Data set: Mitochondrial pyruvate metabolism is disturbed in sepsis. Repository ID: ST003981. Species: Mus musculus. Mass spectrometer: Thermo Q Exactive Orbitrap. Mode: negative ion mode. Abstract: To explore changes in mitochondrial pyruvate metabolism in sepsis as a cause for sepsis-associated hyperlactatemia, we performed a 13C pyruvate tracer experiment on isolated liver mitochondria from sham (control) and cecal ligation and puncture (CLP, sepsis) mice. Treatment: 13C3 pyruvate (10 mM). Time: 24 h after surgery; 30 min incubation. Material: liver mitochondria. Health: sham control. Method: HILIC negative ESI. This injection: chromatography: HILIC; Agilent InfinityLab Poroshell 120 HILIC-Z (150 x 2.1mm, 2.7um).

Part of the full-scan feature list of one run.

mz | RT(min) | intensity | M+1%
460.165 | 1.55 | 7.1e6 | 19
221.066 | 1.55 | 5.2e6 | 9
927.275 | 1.55 | 1.8e6 | 38
549.166 | 1.55 | 1.3e6 | 30
281.086 | 1.55 | 1.1e6 | -
847.227 | 1.55 | 8.6e5 | 27
867.255 | 1.55 | 7.4e5 | -
425.128 | 1.55 | 6.8e5 | -
263.076 | 1.55 | 6.5e5 | -
457.048 | 1.55 | 4.7e5 | -
503.160 | 1.56 | 1.3e7 | 19
765.225 | 1.56 | 9.2e6 | 31
725.233 | 1.56 | 8.7e6 | 31
75.916 | 1.56 | 6.5e6 | -
75.916 | 1.56 | 3.5e6 | -
825.246 | 1.56 | 2.0e6 | 29
501.192 | 1.56 | 1.2e6 | 20
430.155 | 1.56 | 1.1e6 | -
531.203 | 1.56 | 1.0e6 | -
443.138 | 1.56 | 1.0e6 | -
383.117 | 1.56 | 9.9e5 | -
75.916 | 1.57 | 1.4e7 | -
905.293 | 1.57 | 1.7e6 | 33
458.046 | 1.57 | 9.8e5 | -
93.922 | 1.57 | 7.1e5 | -
665.213 | 1.58 | 1.3e7 | 26
1007.323 | 1.58 | 4.6e6 | 42
76.027 | 1.58 | 2.0e6 | -
401.109 | 1.58 | 1.7e6 | -
73.915 | 1.58 | 5.6e5 | -
71.014 | 1.59 | 9.6e5 | -
119.034 | 1.60 | 2.2e6 | -
429.123 | 1.60 | 1.1e6 | -
456.170 | 1.60 | 5.6e5 | -
432.133 | 1.61 | 3.0e6 | 13
71.013 | 1.61 | 1.8e6 | -
113.930 | 1.61 | 9.6e5 | -
384.113 | 1.61 | 8.9e5 | -
413.128 | 1.61 | 5.6e5 | -
400.916 | 1.61 | 5.3e5 | -
415.144 | 1.61 | 5.2e5 | -
128.586 | 1.61 | 4.9e5 | -
100.285 | 1.61 | 4.7e5 | -
89.023 | 1.62 | 5.6e6 | -
82.585 | 1.62 | 4.4e6 | -
417.123 | 1.62 | 3.4e6 | 14
729.228 | 1.62 | 3.3e6 | 24
388.107 | 1.62 | 3.0e6 | 10
76.139 | 1.62 | 3.0e6 | -
684.197 | 1.62 | 2.3e6 | 22
402.142 | 1.62 | 1.4e6 | -
431.138 | 1.62 | 1.2e6 | -
170.808 | 1.62 | 1.2e6 | -
82.697 | 1.62 | 1.0e6 | -
113.023 | 1.62 | 9.5e5 | -
429.160 | 1.62 | 8.4e5 | -
445.154 | 1.62 | 7.1e5 | -
415.108 | 1.62 | 6.0e5 | -
401.342 | 1.62 | 5.8e5 | -
76.250 | 1.62 | 5.7e5 | -
119.034 | 1.63 | 2.4e6 | -
681.208 | 1.63 | 1.2e6 | 36
399.112 | 1.63 | 8.2e5 | -
683.691 | 1.63 | 4.9e5 | -
339.090 | 1.64 | 6.2e5 | -
441.123 | 1.64 | 5.2e5 | -
85.029 | 1.64 | 4.9e5 | -
113.024 | 1.65 | 1.6e6 | -
100.284 | 1.65 | 9.5e5 | -
433.118 | 1.65 | 7.7e5 | -
341.085 | 1.65 | 7.2e5 | -
341.088 | 1.65 | 6.9e5 | -
416.138 | 1.65 | 5.8e5 | -
827.264 | 1.65 | 5.1e5 | -
487.177 | 1.66 | 2.9e6 | -
341.091 | 1.66 | 1.5e6 | 19
433.165 | 1.66 | 1.4e6 | -
517.187 | 1.66 | 1.1e6 | -
556.165 | 1.66 | 8.5e5 | -
446.150 | 1.67 | 5.3e6 | 20
101.024 | 1.67 | 2.6e6 | -
466.122 | 1.67 | 1.5e6 | 20
71.013 | 1.67 | 7.7e5 | -
85.279 | 1.67 | 5.5e5 | -
130.944 | 1.67 | 4.7e5 | -
75.916 | 1.67 | 1.1e7 | -
401.114 | 1.67 | 4.4e6 | 18
401.117 | 1.67 | 3.8e6 | 20
87.045 | 1.67 | 2.7e6 | -
89.024 | 1.67 | 2.1e6 | -
341.092 | 1.67 | 1.7e6 | 17
141.019 | 1.67 | 9.9e5 | -
402.118 | 1.67 | 8.8e5 | -
473.161 | 1.68 | 8.1e5 | -
208.058 | 1.69 | 1.9e6 | -
235.972 | 1.69 | 1.0e6 | -
488.180 | 1.69 | 6.8e5 | -
85.029 | 1.69 | 6.6e5 | -
99.146 | 1.69 | 4.7e5 | -
79.957 | 1.70 | 9.1e5 | -
71.013 | 1.70 | 5.9e5 | -
208.059 | 1.71 | 3.1e6 | -
130.944 | 1.71 | 1.6e6 | -
137.547 | 1.71 | 9.1e5 | -
545.219 | 1.71 | 8.5e5 | -
145.061 | 1.71 | 7.0e5 | -
527.208 | 1.71 | 5.8e5 | -
377.083 | 1.72 | 3.7e6 | 15
116.928 | 1.72 | 3.7e6 | -
459.043 | 1.72 | 3.5e6 | -
401.142 | 1.72 | 3.2e6 | -
79.957 | 1.72 | 2.7e6 | -
180.087 | 1.72 | 2.6e6 | -
208.068 | 1.72 | 2.5e6 | -
712.232 | 1.72 | 2.3e6 | 28
158.939 | 1.72 | 2.0e6 | -
99.147 | 1.72 | 1.7e6 | -
159.029 | 1.72 | 1.7e6 | -
874.282 | 1.72 | 9.6e5 | -
99.926 | 1.72 | 6.8e5 | -
395.171 | 1.72 | 5.0e5 | -
473.059 | 1.73 | 5.0e6 | 19
452.133 | 1.73 | 4.6e6 | 15
208.069 | 1.73 | 3.0e6 | -
208.057 | 1.73 | 1.2e6 | -
683.263 | 1.73 | 9.4e5 | -
99.258 | 1.73 | 5.4e5 | -
802.280 | 1.73 | 4.6e5 | -
76.028 | 1.74 | 5.5e6 | -
243.061 | 1.74 | 1.4e6 | -
82.585 | 1.74 | 1.2e6 | -
207.050 | 1.74 | 9.5e5 | -
267.072 | 1.74 | 9.3e5 | -
609.188 | 1.74 | 9.0e5 | -
719.199 | 1.74 | 8.0e5 | -
458.186 | 1.74 | 7.7e5 | -
388.125 | 1.74 | 7.3e5 | -
208.055 | 1.74 | 6.2e5 | -
221.066 | 1.75 | 4.2e6 | -
179.056 | 1.75 | 2.7e6 | 7
87.045 | 1.75 | 2.6e6 | -
115.040 | 1.75 | 1.3e6 | -
122.024 | 1.75 | 1.3e6 | -
103.040 | 1.76 | 1.3e6 | -
149.045 | 1.76 | 5.0e5 | -
101.024 | 1.77 | 3.3e6 | -
89.024 | 1.77 | 1.7e6 | -
121.029 | 1.77 | 1.6e6 | -
404.102 | 1.78 | 3.8e6 | 14
113.024 | 1.78 | 2.3e6 | -
99.147 | 1.78 | 2.1e6 | -
159.030 | 1.78 | 1.7e6 | -
765.225 | 1.78 | 1.0e6 | 40
99.259 | 1.78 | 6.1e5 | -
161.045 | 1.79 | 5.5e6 | -
79.957 | 1.80 | 2.8e6 | -
429.153 | 1.81 | 4.7e5 | -
550.203 | 1.82 | 3.2e6 | -
90.019 | 1.82 | 2.0e6 | -
234.975 | 1.82 | 1.3e6 | -
211.063 | 1.82 | 1.2e6 | -
550.209 | 1.82 | 9.5e5 | -
116.921 | 1.82 | 5.7e5 | -
896.299 | 1.82 | 4.7e5 | -
161.045 | 1.83 | 7.1e6 | 7
166.087 | 1.83 | 2.4e6 | 14
103.040 | 1.83 | 2.0e6 | -
131.035 | 1.83 | 1.9e6 | -
99.009 | 1.83 | 1.7e6 | -
129.019 | 1.83 | 9.9e5 | -
219.050 | 1.83 | 5.9e5 | -
147.030 | 1.83 | 5.5e5 | -
159.030 | 1.84 | 2.6e6 | -
122.024 | 1.84 | 1.7e6 | 8
203.055 | 1.84 | 5.4e5 | -
223.081 | 1.84 | 5.2e5 | -
100.004 | 1.84 | 4.8e5 | -
101.024 | 1.85 | 4.4e6 | 6
119.035 | 1.85 | 2.7e6 | -
208.069 | 1.85 | 2.6e6 | -
89.024 | 1.85 | 2.3e6 | -
179.056 | 1.85 | 2.3e6 | -
75.009 | 1.85 | 1.9e6 | -
121.029 | 1.85 | 1.9e6 | -
208.072 | 1.85 | 7.2e5 | -
143.035 | 1.86 | 1.7e6 | -
115.040 | 1.86 | 1.7e6 | -
114.056 | 1.86 | 1.5e6 | -
341.095 | 1.86 | 1.0e6 | -
460.046 | 1.86 | 6.6e5 | -
740.140 | 1.86 | 1.1e6 | 39
157.087 | 1.86 | 6.3e5 | -
132.923 | 1.86 | 6.0e5 | -
551.161 | 1.86 | 5.4e5 | -
109.029 | 1.86 | 4.6e5 | -
161.045 | 1.88 | 6.5e6 | -
89.024 | 1.88 | 1.8e6 | -
147.030 | 1.88 | 7.1e5 | -
159.102 | 1.88 | 4.9e5 | -
115.920 | 1.89 | 4.2e6 | -
